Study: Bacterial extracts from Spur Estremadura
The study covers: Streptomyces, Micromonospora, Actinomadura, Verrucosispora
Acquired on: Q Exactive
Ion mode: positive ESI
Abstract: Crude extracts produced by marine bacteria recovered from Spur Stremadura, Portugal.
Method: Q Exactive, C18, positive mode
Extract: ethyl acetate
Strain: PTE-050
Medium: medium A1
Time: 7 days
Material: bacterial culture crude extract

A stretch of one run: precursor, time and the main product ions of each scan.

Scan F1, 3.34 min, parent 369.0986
- Major (25-100%): 253.9983
- Minor (0-25%): 90.9772 / 210.0084 / 226.0034 / 228.0180 / 272.0095 / 308.0979 / 308.1330 / 328.0713 / 346.0811

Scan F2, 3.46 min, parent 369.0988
- Major (25-100%): 253.9982
- Minor (0-25%): 90.9771 / 158.9645 / 210.0086 / 226.0036 / 228.0203 / 272.0092 / 308.1046 / 328.0697 / 346.0837

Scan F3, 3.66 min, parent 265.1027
- Major (25-100%): 118.0323 / 146.0634
- Minor (0-25%): 77.0220 / 77.0273 / 107.9938 / 195.0621 / 206.0843 / 247.0867

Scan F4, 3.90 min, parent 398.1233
- Major (25-100%): 105.0338 / 125.0235 / 338.0864 / 398.1235
- Minor (0-25%): 95.0498 / 203.0712 / 249.0764 / 320.0767

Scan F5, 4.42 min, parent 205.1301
- Major (25-100%): 87.0446
- Minor (0-25%): 105.9350 / 123.9455 / 128.9509 / 135.9455 / 146.9613 / 163.9402 / 178.1202 / 181.9507 / 205.1311

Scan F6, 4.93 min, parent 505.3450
- Major (25-100%): 358.2548 / 505.3447
- Minor (0-25%): 147.0802 / 161.0960 / 175.1117 / 189.1272 / 245.1900 / 274.1615

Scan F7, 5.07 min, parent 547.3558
- Major (25-100%): 358.2550
- Minor (0-25%): 161.0961 / 175.1118 / 189.1273 / 245.1900 / 274.1613 / 288.1758 / 308.0720 / 308.1119 / 547.3547

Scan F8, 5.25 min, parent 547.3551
- Major (25-100%): 358.2550
- Minor (0-25%): 77.0286 / 147.0805 / 161.0960 / 175.1119 / 189.1278 / 234.1303 / 245.1902 / 308.1254 / 547.3559

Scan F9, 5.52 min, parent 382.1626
- Major (25-100%): 105.0339 / 337.1070
- Minor (0-25%): 95.0494 / 211.0750 / 233.0954 / 261.0910 / 287.0708 / 293.1169 / 319.0961 / 335.8637

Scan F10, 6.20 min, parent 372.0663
- Major (25-100%): 98.9846 / 174.9924 / 269.2665
- Minor (0-25%): 250.9998 / 255.0653 / 268.2639 / 327.0090 / 327.1218

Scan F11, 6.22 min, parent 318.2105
- Major (25-100%): 113.0600
- Minor (0-25%): 77.0139 / 77.0183 / 77.0222 / 121.9591 / 124.1251 / 308.0112 / 308.0512 / 308.0850 / 308.1138

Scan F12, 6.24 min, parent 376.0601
- Major (25-100%): 98.9846
- Minor (0-25%): 174.9921 / 176.9891 / 252.9967 / 254.9938 / 331.0025
